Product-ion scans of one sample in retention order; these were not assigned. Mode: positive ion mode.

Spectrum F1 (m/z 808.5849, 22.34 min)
419.2509,0.05|443.0673,0.05|445.2539,0.04|478.2082,0.23|
496.1529,0.16|504.1808,0.67|522.2217,1.00|522.7858,0.09|
526.1054,0.68|543.3603,0.04|544.1171,0.04|552.1743,0.61|
570.0531,0.30|625.0219,0.10|625.5865,0.06|666.9125,0.13|
734.2136,0.07|747.0408,0.13|748.1785,0.45|749.1105,0.28|
761.4749,0.05|790.5630,0.14

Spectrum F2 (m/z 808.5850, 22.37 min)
328.0230,0.03|478.3838,0.55|495.7505,0.10|496.3600,0.05|
497.2144,0.04|503.7118,0.04|504.2415,0.19|522.1312,1.00|
526.2211,0.65|544.3159,0.12|549.1355,0.12|552.2272,0.46|
570.2065,0.39|605.0316,0.18|624.4046,0.04|625.1370,0.23|
653.2832,0.04|685.2279,0.12|747.7585,0.09|748.2681,0.07|
749.1164,0.31|749.7151,0.03

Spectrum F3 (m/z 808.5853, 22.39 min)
444.8922,0.04|476.1898,0.04|478.1654,0.34|496.1088,0.27|
504.1842,0.84|522.2847,1.00|526.3163,0.90|528.1983,0.05|
543.6612,0.05|552.1388,0.68|570.0788,0.28|572.1912,0.06|
603.3849,0.03|623.2048,0.08|625.2388,0.16|667.6077,0.03|
716.3205,0.07|747.5557,0.16|748.1604,0.40|748.8534,0.22|
758.2585,0.17|758.8008,0.04

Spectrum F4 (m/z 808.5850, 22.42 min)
280.8939,0.08|338.9411,0.10|367.0858,0.08|418.9362,0.07|
445.3029,0.13|478.1457,0.26|491.4913,0.07|496.0911,0.28|
504.3029,0.62|522.0613,0.64|526.3102,0.85|544.2204,0.21|
552.2300,0.41|570.2445,0.32|603.8314,0.07|621.0552,0.13|
625.0137,0.30|633.5284,0.13|747.5223,0.17|748.3262,0.49|
749.1656,1.00|761.6470,0.09

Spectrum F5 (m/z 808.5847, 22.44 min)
339.2868,0.10|448.2838,0.10|477.7981,0.17|478.3870,0.35|
496.2599,0.10|504.3033,0.59|522.2155,0.64|524.0403,0.25|
526.2327,0.79|529.3729,0.05|544.1919,0.33|546.2994,0.05|
551.9707,0.53|552.6293,0.07|570.0648,1.00|610.2513,0.11|
625.1662,0.22|651.4651,0.15|666.4095,0.07|748.2581,0.63|
749.2643,0.16|758.6728,0.15

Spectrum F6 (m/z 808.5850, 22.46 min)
364.0367,0.03|418.9503,0.05|478.4689,0.36|496.1046,0.33|
504.0418,0.44|504.7299,0.15|522.0053,0.74|522.5510,0.07|
524.3761,0.13|526.1138,1.00|544.4367,0.18|552.2817,0.37|
569.9179,0.10|570.4249,0.19|572.4655,0.09|620.8376,0.05|
621.8139,0.07|625.2272,0.19|666.5031,0.06|748.2800,0.67|
749.5049,0.16|790.3090,0.13

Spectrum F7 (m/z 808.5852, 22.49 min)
339.0103,0.13|467.9691,0.11|478.2037,0.54|489.7354,0.09|
496.2165,0.13|504.0725,0.21|506.1098,0.05|522.1859,1.00|
524.3873,0.20|526.3116,0.62|543.8362,0.28|544.3688,0.07|
552.2919,0.22|570.3961,0.09|624.5055,0.05|625.3551,0.23|
666.2549,0.08|747.2646,0.10|747.8710,0.35|748.6257,0.16|
749.4543,0.25|758.6147,0.14

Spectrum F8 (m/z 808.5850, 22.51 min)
338.9491,0.14|417.1304,0.10|478.2421,0.72|492.4752,0.06|
496.3948,0.78|504.2184,0.69|506.2376,0.18|522.1051,0.67|
524.1259,0.53|526.2516,0.54|544.3807,0.32|552.2928,0.55|
554.4398,0.17|556.4326,0.19|570.2224,0.51|602.2029,0.11|
623.2061,0.06|624.7751,0.36|625.5307,0.11|635.4488,0.09|
748.1673,0.75|749.2806,1.00

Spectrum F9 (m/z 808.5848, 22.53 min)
422.0465,0.11|428.8123,0.10|447.2391,0.08|478.3329,0.42|
496.2527,0.08|504.2332,0.65|520.1459,0.07|522.2726,0.50|
524.3519,0.41|526.1207,1.00|544.3212,0.21|552.2410,0.55|
570.2693,0.21|602.5784,0.19|611.3009,0.11|624.2656,0.16|
625.1945,0.37|745.4384,0.09|748.0010,0.29|749.1208,0.62|
789.3234,0.10|790.4128,0.20

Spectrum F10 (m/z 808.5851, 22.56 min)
339.1682,0.12|478.2078,1.00|496.2722,0.40|504.2650,0.79|
506.2143,0.37|522.0614,0.84|523.9105,0.30|524.4288,0.46|
526.1700,0.62|536.4173,0.13|544.1639,0.22|552.1552,0.86|
570.0359,0.98|591.2869,0.37|624.3604,0.30|625.0035,0.49|
666.2277,0.14|748.3372,0.58|749.2443,0.89|760.3076,0.15|
762.4120,0.11|790.4034,0.16

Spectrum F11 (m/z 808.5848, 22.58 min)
339.2493,0.18|387.1169,0.04|478.1844,0.64|486.0874,0.05|
496.0976,0.23|504.3128,0.56|506.4557,0.12|522.1667,0.37|
523.3708,0.14|524.2345,0.92|526.2014,0.44|552.2189,0.48|
570.1263,0.27|624.1728,0.07|625.3323,0.18|667.5617,0.07|
737.1157,0.04|747.1949,0.05|748.1506,1.00|748.7758,0.26|
749.4232,0.42|757.6524,0.09

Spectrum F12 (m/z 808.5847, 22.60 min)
446.9446,0.05|475.8459,0.08|478.2920,0.27|496.0575,0.16|
504.2152,0.08|505.9011,0.05|522.2195,0.40|523.9944,0.72|
526.0798,0.51|526.6456,0.11|542.0367,0.06|544.3091,0.10|
552.2053,0.26|570.1582,0.34|601.3445,0.06|604.2014,0.05|
620.6571,0.05|625.1477,0.28|748.0559,0.65|749.2515,1.00|
789.6458,0.19|790.6224,0.07

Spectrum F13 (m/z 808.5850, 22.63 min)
478.1997,0.28|495.7380,0.07|496.2820,0.11|504.2400,0.11|
506.4515,0.23|522.0623,0.17|524.1711,1.00|526.1164,0.53|
544.0844,0.12|551.2064,0.05|552.1057,0.45|554.3013,0.04|
570.4340,0.11|603.5952,0.07|623.2111,0.14|624.7349,0.06|
625.3767,0.20|747.4026,0.07|748.1449,0.71|749.1367,0.63|
758.8663,0.05|774.7008,0.07

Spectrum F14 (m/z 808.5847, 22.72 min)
339.1014,0.16|478.1964,0.62|496.2256,0.14|504.2326,0.27|
506.2356,0.45|521.9355,0.50|524.1490,1.00|526.0614,0.38|
541.8235,0.07|542.3514,0.06|551.8568,0.29|552.4113,0.27|
570.3961,0.34|623.3100,0.10|624.2740,0.25|625.1385,0.57|
652.5066,0.08|747.2484,0.19|747.7534,0.19|748.2869,0.79|
749.2382,0.76|759.1005,0.12

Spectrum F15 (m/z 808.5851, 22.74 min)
478.0453,0.40|496.1955,0.19|504.3510,0.46|506.3135,0.18|
522.2563,0.29|524.2042,0.96|526.2262,0.29|542.2473,0.29|
552.1826,0.63|569.9939,0.16|621.5811,0.29|622.9022,0.17|
623.4584,0.16|624.6419,0.13|625.2374,0.20|653.2824,0.21|
747.7063,0.59|748.5743,1.00|749.1985,0.27|751.0303,0.18|
758.8184,0.22|789.2817,0.30

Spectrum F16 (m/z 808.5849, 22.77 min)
478.4169,0.20|490.2567,0.10|496.0910,0.18|504.1944,0.21|
506.2962,0.26|521.0721,0.09|522.3982,0.11|524.0680,0.63|
526.2487,0.30|544.2457,0.09|552.0841,0.44|570.4484,0.17|
625.1031,0.17|625.6210,0.07|653.5016,0.08|726.4926,0.07|
747.0630,0.16|748.0610,0.53|748.8707,0.28|749.3793,0.65|
758.4135,1.00|789.1551,0.06

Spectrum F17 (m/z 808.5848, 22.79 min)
238.0356,0.04|339.2130,0.05|422.3840,0.03|448.1614,0.14|
461.4593,0.06|478.3116,0.08|496.1872,0.27|504.1680,0.06|
506.3961,0.19|522.3429,0.67|524.0967,0.84|526.2883,0.26|
541.9365,0.09|552.0768,0.28|570.2744,0.28|624.3630,0.03|
625.1708,0.20|667.4681,0.04|748.1251,0.16|749.0901,0.93|
758.5937,1.00|790.4492,0.07

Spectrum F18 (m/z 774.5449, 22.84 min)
292.1693,0.12|385.0843,0.24|390.0991,1.00|756.2241,0.09

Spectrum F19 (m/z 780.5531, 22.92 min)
466.3739,0.01|498.5232,0.01|502.1585,0.01|597.4341,0.12|
625.4473,0.04|637.1200,0.01|638.2781,0.04|639.2226,1.00|
639.7957,0.03|681.3384,0.02|693.1913,0.01|721.1479,0.76|
721.6877,0.04

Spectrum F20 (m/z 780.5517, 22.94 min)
310.8809,0.01|431.9429,0.01|597.2576,0.14|637.2265,0.02|
638.1855,0.07|639.2408,1.00|639.9541,0.02|682.5310,0.01|
721.0648,0.83|721.6003,0.02|762.4443,0.01

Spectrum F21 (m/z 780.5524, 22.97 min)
392.2905,0.01|432.3330,0.02|441.0417,0.01|524.2122,0.01|
575.2619,0.02|597.2882,0.12|625.3785,0.01|637.5576,0.05|
639.2912,1.00|721.1050,0.72|721.6387,0.08|762.4131,0.01

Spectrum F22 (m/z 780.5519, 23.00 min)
439.9599,0.02|468.0365,0.01|575.4666,0.02|597.1993,0.11|
625.1893,0.03|637.5070,0.05|638.2870,0.08|639.2709,1.00|
639.8495,0.03|659.1992,0.01|721.1076,0.65

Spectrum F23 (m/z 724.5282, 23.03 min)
266.2240,0.15|269.1733,0.01|361.0837,0.20|364.0749,1.00|
583.2109,0.02|706.1443,0.09

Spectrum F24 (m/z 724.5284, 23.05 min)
266.1344,0.14|269.1408,0.01|361.0898,0.21|364.0755,1.00|
390.1608,0.01|583.3141,0.01|706.2313,0.10

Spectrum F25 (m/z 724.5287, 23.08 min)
266.1421,0.13|269.1351,0.01|361.1405,0.16|363.4268,0.01|
364.0714,1.00|583.0411,0.01|706.1792,0.08

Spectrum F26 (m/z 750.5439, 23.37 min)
266.2084,0.02|269.1769,0.01|292.1669,0.07|361.0906,0.15|
364.1157,0.13|365.0203,0.02|387.0388,0.05|390.0816,1.00|
609.0829,0.13|732.1548,0.11|732.7435,0.01

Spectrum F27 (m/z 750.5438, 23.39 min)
266.1096,0.05|292.1734,0.09|361.1238,0.14|364.0728,0.34|
365.0432,0.02|387.2346,0.10|389.2615,0.01|390.1024,1.00|
609.1447,0.10|731.6105,0.01|732.2653,0.14

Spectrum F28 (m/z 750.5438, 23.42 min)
266.1937,0.04|292.2756,0.06|361.0719,0.14|364.1138,0.23|
365.3672,0.01|387.0558,0.11|390.0932,1.00|609.0834,0.12|
609.5927,0.02|731.7966,0.04|732.3094,0.08

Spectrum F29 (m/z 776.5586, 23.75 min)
236.9444,0.05|238.0217,0.01|238.9538,0.02|292.1905,0.09|
387.1227,0.25|388.0652,0.02|390.0941,1.00|390.6902,0.02|
391.2338,0.02|392.1580,0.01|591.4036,0.01|635.1169,0.11|
758.2192,0.12|758.7995,0.01

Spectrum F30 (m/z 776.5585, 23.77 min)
236.9633,0.04|237.9629,0.01|239.0371,0.02|292.2529,0.09|
371.0356,0.01|387.1189,0.30|390.0615,1.00|635.1635,0.11|
733.1020,0.01|758.0948,0.08|758.6145,0.03

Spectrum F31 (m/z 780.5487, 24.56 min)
375.6667,0.02|461.1667,0.02|526.4789,0.13|638.7889,0.17|
639.3546,1.00|721.2325,0.16|735.7500,0.02

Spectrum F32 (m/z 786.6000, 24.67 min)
288.2210,0.07|445.2938,0.10|447.5384,0.02|504.2670,1.00|
522.1065,0.90|529.5833,0.01|550.3884,0.02|601.3412,0.07|
602.1667,0.01|603.2006,0.03|645.6093,0.06|650.9437,0.02|
658.3876,0.08|663.2914,0.03|699.4105,0.04|725.8816,0.20|
727.3705,0.02

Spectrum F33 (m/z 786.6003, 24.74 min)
264.9189,0.02|444.8372,0.02|448.2158,0.02|496.2138,0.02|
504.2299,1.00|522.2196,0.68|534.8641,0.01|550.3865,0.01|
602.6151,0.02|603.1898,0.13|637.2935,0.01|644.7310,0.02|
653.9929,0.02|726.2979,0.05

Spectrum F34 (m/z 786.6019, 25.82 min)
445.3913,0.02|478.1278,0.03|504.1811,1.00|522.1187,0.62|
530.4507,0.02|548.3697,0.02|594.4524,0.02|603.1317,0.19

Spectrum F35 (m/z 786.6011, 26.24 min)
445.2613,0.03|446.2130,0.02|449.9126,0.01|473.7188,0.04|
476.2616,0.09|478.0374,0.35|501.8367,0.13|504.1740,1.00|
506.1667,0.25|520.1019,0.07|522.1180,0.50|524.0192,0.52|
530.1362,0.34|532.4319,0.04|548.1475,0.36|603.2373,0.17|
622.7488,0.07|643.1439,0.05|645.3458,0.03|739.9319,0.06|
754.0385,0.07|768.8120,0.02

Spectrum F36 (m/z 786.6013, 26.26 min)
444.9509,0.01|447.1777,0.10|450.2113,0.01|478.0822,0.53|
485.3620,0.04|494.2236,0.01|496.0847,0.05|502.0698,0.20|
504.1610,1.00|505.8963,0.04|506.4037,0.06|520.2228,0.07|
522.1150,0.62|524.0731,0.27|530.0965,0.25|548.1094,0.55|
550.3534,0.02|577.4241,0.01|602.7023,0.02|603.3501,0.15|
606.4908,0.02|754.0397,0.08

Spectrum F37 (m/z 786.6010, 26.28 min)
239.9171,0.01|389.4635,0.06|443.0634,0.02|448.0246,0.06|
450.0137,0.04|478.0832,0.29|496.1040,0.05|502.1008,0.15|
504.1981,0.87|506.1976,0.08|520.2501,0.16|522.1947,1.00|
524.0276,0.23|529.8356,0.04|530.3693,0.03|548.0107,0.19|
548.6235,0.01|601.2496,0.04|603.0748,0.12|644.3793,0.03|
740.1702,0.07|749.0142,0.02

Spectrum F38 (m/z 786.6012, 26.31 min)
355.3382,0.03|379.4113,0.03|448.4263,0.03|475.7541,0.02|
478.0039,0.32|494.4078,0.12|496.1295,0.08|502.1891,0.37|
504.2180,1.00|506.2478,0.23|520.2593,0.11|521.6258,0.04|
522.2023,0.75|524.1140,0.35|529.4723,0.03|530.1540,0.41|
532.5319,0.04|545.9982,0.06|547.9371,0.60|603.2907,0.29|
644.5718,0.08|726.7096,0.05

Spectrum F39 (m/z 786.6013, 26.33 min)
418.9952,0.09|444.7228,0.01|446.9346,0.01|478.1631,0.55|
494.5150,0.04|495.9589,0.05|502.1177,0.34|504.1208,1.00|
504.6633,0.17|506.2283,0.19|520.2480,0.04|522.1551,0.77|
523.7227,0.03|524.3116,0.20|530.0875,0.24|548.1426,0.44|
550.4213,0.05|602.9257,0.15|603.5084,0.16|743.2205,0.01|
764.7182,0.02|767.3859,0.01

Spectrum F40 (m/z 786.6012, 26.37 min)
313.1349,0.02|418.2523,0.01|445.2696,0.04|476.0122,0.16|
478.1273,0.34|502.0650,0.17|504.1527,1.00|506.1722,0.09|
520.4128,0.01|521.0093,0.01|522.1240,0.48|524.0951,0.26|
530.2603,0.18|548.1829,0.24|603.2896,0.11|632.3734,0.02|
645.3929,0.03|743.1842,0.01

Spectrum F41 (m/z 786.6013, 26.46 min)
476.0392,0.06|478.2122,0.28|488.6989,0.03|490.1338,0.02|
493.8154,0.04|496.1961,0.10|502.0800,0.18|504.2520,1.00|
506.0754,0.13|519.7830,0.02|520.4869,0.04|522.0626,0.71|
524.1245,0.20|530.4740,0.35|548.1405,0.31|549.7003,0.03|
575.3945,0.04|602.5887,0.02|603.5070,0.24|614.1251,0.05|
617.5101,0.05|739.6401,0.05

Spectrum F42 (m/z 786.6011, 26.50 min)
257.9989,0.02|400.2328,0.02|445.2704,0.03|448.2234,0.03|
474.0515,0.02|478.1431,0.26|496.3180,0.06|502.2446,0.33|
504.2229,1.00|506.2321,0.32|519.8685,0.06|522.1101,0.50|
524.1064,0.31|530.2537,0.22|532.3833,0.02|548.1158,0.32|
550.2494,0.06|603.4075,0.27|727.3209,0.11|743.2950,0.03

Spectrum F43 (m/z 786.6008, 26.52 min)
350.8806,0.02|418.8495,0.03|475.5480,0.02|476.1261,0.04|
478.1750,0.71|496.2434,0.13|502.1468,0.44|504.1967,1.00|
504.7500,0.01|506.2817,0.31|520.3022,0.02|522.1216,0.79|
523.5860,0.04|524.2902,0.31|530.1116,0.40|532.4041,0.06|
545.9812,0.01|548.1639,0.54|603.1752,0.13|603.6928,0.06|
699.2635,0.02

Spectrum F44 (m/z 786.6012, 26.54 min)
318.9642,0.02|419.1962,0.06|442.9225,0.02|473.7968,0.02|
478.2443,0.77|478.8697,0.03|496.2024,0.10|502.1525,0.23|
504.2551,1.00|506.2674,0.27|520.0050,0.35|522.1497,0.49|
524.1782,0.42|530.1506,0.22|532.1971,0.07|548.1318,0.80|
549.8754,0.04|602.9950,0.10|603.5070,0.10|645.1723,0.02|
740.7408,0.07|742.2274,0.04

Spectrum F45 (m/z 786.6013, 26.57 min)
239.0973,0.01|444.3180,0.08|477.6823,0.20|478.3172,0.57|
496.2164,0.02|502.1491,0.54|504.1363,1.00|505.7858,0.12|
506.5026,0.15|519.8666,0.03|522.1235,0.83|524.1866,0.38|
530.4201,0.40|532.3778,0.13|548.1104,0.59|548.6868,0.02|
550.2911,0.02|579.7151,0.02|603.3533,0.26|688.1456,0.03|
727.1766,0.01

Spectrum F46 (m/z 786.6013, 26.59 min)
301.9673,0.07|476.2832,0.05|478.0733,0.76|496.0415,0.08|
502.1298,0.62|502.7830,0.01|504.1593,1.00|506.2520,0.37|
521.3551,0.03|522.1209,0.72|523.8450,0.10|524.3870,0.07|
530.0666,0.65|547.6887,0.09|548.2570,0.50|550.1594,0.06|
599.4102,0.03|600.9139,0.02|603.2390,0.19|629.9843,0.03|
644.3006,0.02|743.5270,0.01

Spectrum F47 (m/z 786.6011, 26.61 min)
450.0428,0.01|478.1941,0.25|502.1442,0.25|504.2242,1.00|
506.1153,0.22|514.9286,0.01|519.9779,0.04|522.0455,0.49|
524.2100,0.27|529.9980,0.24|532.0715,0.02|548.2643,0.22|
550.6062,0.03|558.7006,0.02|603.2495,0.11|643.0640,0.05|
645.5527,0.02|737.0152,0.01|743.4769,0.02

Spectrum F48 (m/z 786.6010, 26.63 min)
419.0638,0.09|442.7201,0.07|448.1678,0.06|478.2948,0.62|
496.1174,0.07|502.1150,0.45|504.1774,1.00|506.2850,0.24|
519.9535,0.03|522.0479,0.99|522.7127,0.04|524.2928,0.16|
530.1028,0.23|530.7643,0.02|548.1718,0.58|548.8428,0.01|
575.8015,0.03|592.8969,0.03|603.1661,0.21|644.6115,0.08|
699.1057,0.05

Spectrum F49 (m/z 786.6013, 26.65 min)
418.1442,0.01|447.9018,0.06|476.1843,0.06|478.1248,0.37|
502.1647,0.25|504.2093,0.84|506.1886,0.19|520.3186,0.04|
522.1414,1.00|524.1245,0.38|530.1176,0.23|532.4746,0.02|
548.1521,0.71|587.4969,0.01|603.0468,0.09|603.6086,0.04|
643.5268,0.03|645.2638,0.04|678.6707,0.02|688.2443,0.02|
750.4193,0.02

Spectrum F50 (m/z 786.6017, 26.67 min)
419.0599,0.10|446.9894,0.02|478.1271,0.52|496.1832,0.10|
502.1322,0.66|504.2133,1.00|506.0386,0.18|518.3779,0.02|
520.3358,0.09|522.2424,0.72|524.1591,0.67|524.6736,0.02|
530.2292,0.21|532.2139,0.03|548.1452,0.63|550.3749,0.07|
579.4082,0.03|603.3418,0.34

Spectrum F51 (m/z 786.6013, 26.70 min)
339.2990,0.02|478.1686,0.23|496.0388,0.07|502.1337,0.31|
504.1426,1.00|504.9003,0.02|506.2573,0.38|519.8934,0.05|
522.2166,0.49|524.1370,0.69|530.2217,0.55|532.5295,0.01|
548.1479,0.33|601.5081,0.01|603.2552,0.15|630.4167,0.03|
736.7123,0.04

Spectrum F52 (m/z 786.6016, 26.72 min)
319.1791,0.02|419.0815,0.01|443.2271,0.02|447.8788,0.02|
475.9839,0.05|477.9999,0.22|478.5736,0.04|496.1385,0.16|
502.1914,0.43|504.1784,1.00|504.7650,0.02|506.1619,0.64|
520.0928,0.11|522.1646,0.93|522.7675,0.03|524.1616,0.61|
530.2659,0.29|548.1417,0.37|579.1305,0.06|603.1726,0.15|
767.5389,0.06|768.6089,0.03

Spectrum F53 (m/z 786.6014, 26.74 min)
323.3882,0.04|443.1547,0.04|448.2414,0.11|476.0593,0.05|
478.1396,0.17|501.4911,0.10|502.1912,0.70|503.5360,0.01|
504.2429,1.00|506.2724,0.45|518.0196,0.05|520.1419,0.20|
522.0087,0.79|524.1933,0.74|530.2795,0.37|534.4084,0.02|
548.1277,0.51|603.4364,0.54|662.3194,0.04|704.2601,0.02

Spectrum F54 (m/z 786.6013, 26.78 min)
378.0702,0.01|414.3088,0.02|421.7490,0.01|477.8460,0.02|
478.3828,0.41|496.2528,0.08|502.1557,0.66|504.1792,1.00|
506.2413,0.31|508.4716,0.02|520.0313,0.05|522.0491,0.26|
522.7209,0.02|524.2572,0.38|530.0523,0.18|530.5917,0.02|
548.0846,0.40|550.1570,0.02|601.5714,0.02|603.2440,0.29|
748.9268,0.02|768.2051,0.08

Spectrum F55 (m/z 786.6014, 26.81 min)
447.9221,0.04|476.3694,0.03|477.9143,0.05|478.4172,0.20|
478.9531,0.04|495.9861,0.05|502.1702,0.87|504.2155,0.82|
506.0618,0.69|520.1201,0.17|522.2372,0.62|524.1670,1.00|
530.2896,0.15|532.2200,0.06|548.1262,0.70|550.2775,0.02|
579.5137,0.03|601.4008,0.10|603.2498,0.31|661.4313,0.03|
699.0715,0.07|768.6221,0.05

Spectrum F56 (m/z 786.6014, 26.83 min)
283.2553,0.09|311.0897,0.02|445.0530,0.02|478.2003,0.28|
496.0578,0.13|502.1611,0.47|503.5781,0.03|504.1394,1.00|
506.2292,0.24|517.2148,0.02|520.0851,0.07|522.1560,0.63|
522.8648,0.02|524.2064,0.55|524.7500,0.01|530.2301,0.22|
532.1193,0.01|547.6975,0.01|548.2798,0.19|588.6414,0.02|
603.2704,0.15|750.4051,0.05

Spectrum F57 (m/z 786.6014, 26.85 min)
443.0106,0.04|443.8221,0.06|447.0805,0.03|476.2201,0.07|
478.0999,0.38|495.5207,0.07|496.3936,0.06|502.0630,0.59|
504.1169,1.00|506.1401,0.46|519.9811,0.16|522.0840,0.72|
522.8538,0.04|523.4892,0.06|524.2613,0.99|529.9691,0.18|
548.0872,0.28|550.1942,0.04|603.4056,0.29|656.1713,0.02|
743.4016,0.04

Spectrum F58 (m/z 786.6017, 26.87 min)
339.2750,0.05|436.4862,0.04|476.0870,0.04|478.0746,0.29|
495.8720,0.06|496.4439,0.04|502.1165,1.00|503.7222,0.07|
504.2582,0.83|506.2056,0.72|520.5320,0.06|522.0581,0.76|
524.0236,0.79|530.2319,0.26|548.4390,0.11|550.1102,0.18|
603.1915,0.31|629.5579,0.04|643.5408,0.05|645.0301,0.05|
699.4291,0.03|768.3419,0.05

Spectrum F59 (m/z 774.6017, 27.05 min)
237.2105,0.08|311.0189,0.16|313.0966,0.15|339.1336,0.24|
445.1221,0.11|478.1354,0.33|492.2328,1.00|504.2619,0.72|
510.1937,0.75|518.2791,0.38|522.2665,0.53|536.2983,0.59|
577.0005,0.13|577.5632,0.09|591.2274,0.26|595.6437,0.11|
631.3253,0.13|632.3886,0.48|633.6402,0.14|724.5316,0.08|
731.2169,0.40|755.8845,0.14

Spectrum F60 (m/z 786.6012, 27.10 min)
281.8780,0.03|425.0336,0.03|461.9441,0.09|478.1784,0.05|
502.1426,1.00|504.2023,0.81|506.3172,0.78|520.2104,0.04|
522.2090,0.68|524.0818,0.82|530.1100,0.24|531.8160,0.08|
545.9312,0.14|548.2759,0.09|579.0480,0.04|603.4218,0.23|
642.3633,0.03|643.2827,0.10|643.8180,0.05|645.3380,0.05|
699.4295,0.12|741.4715,0.09

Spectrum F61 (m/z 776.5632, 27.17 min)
294.2049,0.16|385.0995,0.25|392.1306,1.00|758.2202,0.10

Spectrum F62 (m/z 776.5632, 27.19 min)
294.2039,0.16|385.0914,0.24|392.1086,1.00|758.2053,0.10

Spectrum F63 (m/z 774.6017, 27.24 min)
236.9550,0.14|313.0990,0.21|339.1064,0.37|341.3578,0.11|
390.0667,0.11|422.1237,0.12|478.1521,0.65|492.1949,0.38|
496.0076,0.34|504.2205,0.79|510.2126,1.00|518.2852,0.69|
521.7548,0.12|532.5388,0.14|536.1444,0.29|577.0070,0.17|
587.3408,0.15|595.2596,0.15|631.1411,0.26|632.4520,0.62|
726.5790,0.12|730.8400,0.23

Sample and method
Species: Homo sapiens
Preparation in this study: Lipid extraction from cultured fibroblasts; lipidomics by LC-MS.
Material: fibroblast cells
Treatment: mock infection
Title: MetaboLights MTBLS652 - GNPS Infection-Induced Peroxisome Biogenesis Is a Metabolic Strategy for Herpesvirus Replication
Repository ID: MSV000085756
